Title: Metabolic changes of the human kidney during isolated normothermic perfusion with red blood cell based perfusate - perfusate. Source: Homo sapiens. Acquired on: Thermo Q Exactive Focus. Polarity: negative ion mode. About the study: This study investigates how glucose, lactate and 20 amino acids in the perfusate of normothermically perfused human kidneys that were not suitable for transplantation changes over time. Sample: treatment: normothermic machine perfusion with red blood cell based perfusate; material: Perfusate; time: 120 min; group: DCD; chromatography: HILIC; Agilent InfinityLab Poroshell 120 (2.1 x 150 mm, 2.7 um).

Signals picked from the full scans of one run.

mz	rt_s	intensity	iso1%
192.034	241	4.3e4	-
258.822	242	6.5e4	-
382.010	242	1.1e5	-
263.817	242	5.7e4	-
263.945	242	3.1e4	-
257.820	243	6.4e4	-
161.001	243	2.9e4	-
261.822	243	9.9e4	-
211.977	243	5.2e4	-
119.986	243	3.6e4	-
134.853	244	3.9e4	-
181.072	245	5.4e4	-
124.984	245	5.2e4	-
214.022	246	8.8e4	-
153.868	247	7.1e4	-
137.035	247	7.4e4	-
179.902	248	4.2e4	-
134.936	248	3.9e4	-
209.949	248	3.2e4	-
260.821	248	2.9e4	-
121.944	250	1.7e5	-
129.019	250	4.7e4	-
201.035	250	9.0e4	-
157.976	250	6.9e4	-
155.865	251	4.8e4	-
126.028	251	4.7e4	-
304.078	251	4.0e4	-
174.887	252	4.8e4	-
199.038	252	2.6e5	-
151.040	253	3.7e4	-
105.019	254	3.2e4	-
186.077	256	4.2e4	-
81.046	257	6.5e4	-
191.858	258	1.6e5	-
105.019	258	3.7e4	-
177.905	258	5.6e4	-
226.057	262	5.5e4	-
193.854	263	7.1e4	-
357.937	264	3.4e4	-
148.970	264	3.3e4	-
189.861	264	2.1e5	-
96.986	265	8.4e4	-
239.092	268	3.8e4	-
204.924	269	3.0e4	-
243.062	271	8.6e4	14
407.033	271	5.5e4	-
204.066	275	5.3e4	-
214.047	277	4.1e4	-
85.999	278	1.0e5	-
163.061	278	3.7e4	-
176.983	279	3.6e4	-
123.056	282	2.2e5	-
223.082	282	1.9e5	10
127.001	283	1.4e5	-
140.986	283	6.6e4	-
127.001	286	1.3e5	-
201.906	287	4.6e4	-
99.006	288	4.5e4	-
172.958	291	4.6e4	-
332.084	292	5.5e4	-
101.024	295	1.3e5	-
89.002	295	4.3e4	-
221.104	295	1.9e5	-
183.934	295	6.1e4	-
223.020	296	3.2e4	-
121.031	297	2.6e5	-
267.073	297	1.6e5	12
210.088	297	1.4e5	-
167.837	297	5.6e4	-
248.080	297	5.0e4	-
181.050	297	3.9e4	-
333.131	297	3.5e4	-
89.002	298	4.7e4	-
220.873	301	4.5e4	-
89.002	301	5.7e4	-
105.019	301	4.4e4	-
218.876	302	1.3e5	-
115.040	302	1.2e5	-
89.046	302	5.4e4	-
89.047	303	7.4e4	-
216.880	304	2.4e5	-
89.001	308	8.0e4	-
89.002	310	1.2e5	-
121.031	310	2.5e5	-
147.066	310	1.2e5	-
92.034	311	4.0e4	-
89.046	311	8.7e4	-
89.047	314	2.0e5	-
89.001	315	1.7e5	-
83.025	315	3.2e4	-
186.975	316	3.9e4	-
89.006	316	3.1e4	-
105.019	317	4.0e4	-
92.034	317	3.7e4	-
89.001	317	1.4e5	-
105.019	318	3.2e4	-
89.041	319	4.1e4	-
89.042	319	4.5e4	-
89.046	320	1.9e5	-
89.007	320	4.1e4	-
150.112	320	3.6e4	-
89.002	320	2.3e5	-
216.853	320	1.4e5	-
156.056	320	3.1e4	-
143.035	320	5.9e4	-
89.046	321	2.4e5	-
84.009	321	2.7e5	-
162.913	321	3.2e4	-
179.034	322	4.0e4	-
224.104	323	3.9e4	-
92.034	323	3.6e4	-
186.973	323	4.7e4	-
89.002	324	2.5e5	-
105.019	324	3.9e4	-
118.927	324	3.1e4	-
89.047	324	2.4e5	-
270.975	324	6.1e4	-
188.049	324	6.0e4	-
162.957	324	3.8e4	-
193.099	325	4.9e4	-
192.998	325	4.2e4	-
258.997	325	4.4e4	-
139.016	325	3.1e4	-
89.002	325	2.1e5	-
92.034	325	4.4e4	-
211.008	325	4.2e4	-
89.042	326	4.8e4	-
150.002	326	3.2e4	-
89.002	327	2.6e5	-
221.012	327	8.3e4	-
174.040	327	6.2e4	-
89.000	327	6.3e4	-
151.061	327	1.1e5	-
161.913	328	2.4e5	-
140.009	328	3.5e4	-
89.007	328	5.5e4	-
135.027	328	1.3e5	-
115.921	328	9.7e4	-
202.041	329	1.0e5	-
92.034	329	4.2e4	-
289.985	329	3.7e4	-
89.046	330	2.8e5	-
288.986	330	2.6e5	-
222.107	330	3.0e4	-
189.046	330	2.7e5	-
148.096	330	1.1e5	-
181.061	331	4.5e4	-
201.122	331	9.3e4	-
251.115	331	7.4e4	-
315.254	331	5.0e4	-
161.072	331	4.8e4	-
118.005	331	4.7e4	-
115.021	332	2.8e5	-
170.082	332	1.8e5	-
71.014	332	3.8e4	-
125.001	332	1.3e5	-
213.004	332	8.7e4	-
126.998	332	4.5e4	-
373.963	332	3.2e4	-
194.093	332	5.6e4	-
172.031	333	6.2e4	-
255.994	333	3.2e4	-
89.006	333	5.5e4	-
209.129	333	3.3e4	-
174.002	334	2.3e5	-
145.050	334	5.8e4	-
186.972	334	5.3e4	-
192.078	334	4.5e4	-
191.107	334	4.5e4	-
199.998	334	3.4e4	-
159.075	334	8.3e4	-
186.923	334	4.7e4	-
392.959	334	3.9e4	-
249.078	334	3.3e4	-
207.139	334	3.1e4	-
119.061	335	7.6e4	-
163.008	335	5.1e4	-
144.045	335	3.1e4	-
205.052	335	4.7e4	-
133.031	336	1.5e5	-
239.103	336	5.6e4	-
925.705	336	4.8e4	-
188.949	336	1.6e5	-
287.989	336	7.8e4	-
105.019	336	4.6e4	-
150.075	336	4.4e4	-
217.012	337	9.9e4	-
114.024	337	5.6e4	-
148.980	337	1.7e5	-
89.006	337	6.1e4	-
89.047	338	2.5e5	-
243.968	338	7.2e4	-
134.031	338	4.1e4	-
92.034	338	4.0e4	-
204.965	338	3.7e4	-
174.056	338	5.9e4	-
228.205	338	3.8e4	-
214.946	339	8.9e4	-
121.031	339	2.8e5	-
172.088	339	1.3e5	-
171.831	339	8.5e4	-
175.098	339	3.6e4	-
217.854	339	3.0e4	-
89.047	340	2.8e5	-
180.059	340	1.8e5	-
89.042	340	6.3e4	-
147.056	340	4.2e4	-
164.091	340	5.8e4	-
276.135	340	4.5e4	-
91.031	340	3.6e4	-
237.005	341	3.9e4	-
313.051	342	8.2e4	-
89.007	342	4.9e4	-
92.034	342	4.0e4	-
105.019	342	3.9e4	-
292.923	342	3.7e4	-
169.834	342	1.6e5	-
253.119	342	6.8e4	-
158.956	343	9.4e4	-
89.002	343	2.7e5	-
186.975	344	5.4e4	-
131.061	344	4.7e4	-
92.034	345	3.7e4	-
151.042	345	4.2e4	-
488.123	345	3.2e4	-
71.014	345	3.1e4	-
167.837	346	1.4e5	-
105.019	346	3.9e4	-
346.944	346	3.6e4	-
89.001	346	1.6e5	-
161.108	346	1.2e5	-
89.006	347	4.1e4	-
89.002	348	2.2e5	-
92.034	348	3.9e4	-
349.074	349	1.7e5	-
156.012	349	4.1e4	-
215.138	350	4.9e4	-
180.078	351	5.7e4	-
89.047	351	2.0e5	-
92.034	351	3.8e4	-
132.035	351	4.0e4	-
175.124	353	7.7e4	-
173.072	353	4.5e4	-
241.030	353	3.9e4	-
319.152	354	4.6e4	-
89.047	355	1.7e5	-
235.120	355	5.9e4	-
92.034	355	4.3e4	-
89.007	355	3.7e4	-
89.002	357	1.8e5	-
92.034	357	3.2e4	-
89.047	359	1.7e5	-
157.012	359	9.0e4	-
129.017	359	1.0e5	-
92.034	359	4.1e4	-
89.006	361	3.1e4	-
92.034	362	4.1e4	-
89.046	363	1.5e5	-
89.001	364	9.5e4	-
186.975	364	2.9e4	-
92.034	365	4.1e4	-
89.001	366	9.9e4	-
89.047	367	1.1e5	-
92.034	367	3.7e4	-
89.002	368	1.0e5	-
89.047	369	1.2e5	-
126.905	369	3.9e4	-
92.034	370	4.7e4	-
89.002	371	1.2e5	-
92.034	372	4.3e4	-
89.047	374	1.2e5	-
132.012	374	9.4e4	-
157.872	375	3.1e4	-
134.080	377	3.8e4	-
89.047	379	1.1e5	-
92.034	379	4.4e4	-
89.001	382	9.6e4	-
89.047	384	8.5e4	-
155.874	384	5.2e4	-
263.103	387	3.6e4	-
147.005	387	4.3e4	-
137.072	391	4.8e4	-
89.046	392	8.1e4	-
127.001	399	1.4e5	-
247.892	400	3.2e4	-
245.895	401	2.1e5	-
200.061	402	3.9e4	-
201.057	402	1.4e5	-
171.947	403	3.9e4	-
104.043	403	4.5e4	-
89.002	403	5.9e4	-
89.001	406	5.6e4	-
127.001	406	1.5e5	-
89.047	408	5.8e4	-
176.983	412	3.7e4	-
89.002	412	5.7e4	-
89.046	415	5.2e4	-
89.002	417	5.3e4	-
71.014	426	9.7e4	-
89.047	427	3.4e4	-
89.002	429	4.2e4	-
382.955	433	5.7e4	-
165.837	434	1.6e5	-
373.061	434	6.3e4	-
89.047	434	3.8e4	-
276.077	435	1.6e5	-
164.839	435	7.5e4	-
116.972	435	5.6e4	-
297.079	436	5.4e4	-
89.002	436	3.1e4	-
119.069	439	3.0e4	-
119.000	440	3.0e4	-
143.991	441	4.3e4	-
163.840	443	1.7e5	-
237.014	443	3.4e4	-
457.137	444	5.5e4	-
248.080	444	3.7e4	-
135.045	446	4.7e4	-
284.117	447	3.5e4	-
74.033	448	3.7e4	-
140.986	448	8.1e4	-
129.019	451	3.5e4	-
332.084	453	1.0e5	11
319.006	453	9.8e4	-
321.003	454	4.1e4	-
129.019	454	3.3e4	-
71.014	454	2.1e5	-
105.019	455	7.2e4	-
127.001	456	2.4e5	-
107.016	456	3.7e4	-
283.030	456	2.6e5	-
304.977	456	4.3e4	-
301.056	456	3.6e4	-
104.021	458	3.6e4	-
119.000	458	3.3e4	-
282.033	458	7.1e4	-
214.047	460	4.5e4	-
403.082	460	3.7e4	-
105.989	460	3.7e4	-
166.836	460	3.9e4	-
463.093	461	8.8e4	-
245.043	461	3.0e4	-
232.105	462	3.9e4	-
190.859	462	1.1e5	-
368.108	463	1.9e5	17
125.900	463	3.1e4	-
346.025	463	1.0e5	-
276.987	463	5.9e4	-
217.878	463	4.3e4	-
381.101	463	5.5e4	-
119.001	464	3.3e4	-
119.070	464	3.0e4	-
192.856	464	6.7e4	-
226.065	464	5.2e4	27
153.017	465	8.2e4	-
118.927	465	3.5e4	-
218.033	465	2.1e5	-
279.981	466	1.1e5	-
131.035	467	2.2e5	-
345.028	467	3.0e4	-
221.071	467	3.5e4	-
321.080	468	1.8e5	-
105.017	468	7.2e4	-
119.000	468	3.7e4	-
205.052	468	9.2e4	-
162.049	468	9.1e4	-
125.024	469	6.3e4	-
264.072	470	2.8e5	-
287.082	470	3.7e4	-
241.082	470	1.1e5	-
149.045	471	2.0e5	-
374.149	471	1.5e5	-
366.163	471	9.0e4	-
261.059	472	8.3e4	-
144.038	472	5.0e4	-
265.075	472	3.4e4	-
547.168	472	6.9e4	28
159.939	472	1.3e5	-
375.152	472	2.9e4	-
224.074	473	1.7e5	11
119.069	473	3.8e4	-
276.131	473	3.1e4	-
448.131	474	4.6e4	-
223.080	474	4.2e4	-
125.900	475	3.6e4	-
119.000	475	3.0e4	-
287.081	476	3.9e4	-
219.034	476	4.8e4	-
237.061	477	3.0e4	-
244.056	478	1.0e5	-
247.124	478	4.6e4	-
245.114	478	3.3e4	-
168.089	478	3.2e4	-
246.074	478	3.0e4	-
158.910	478	3.7e4	-
114.028	479	4.6e4	-
125.900	479	3.6e4	-
286.025	479	5.3e4	-
373.152	479	3.8e4	-
161.935	479	3.7e4	-
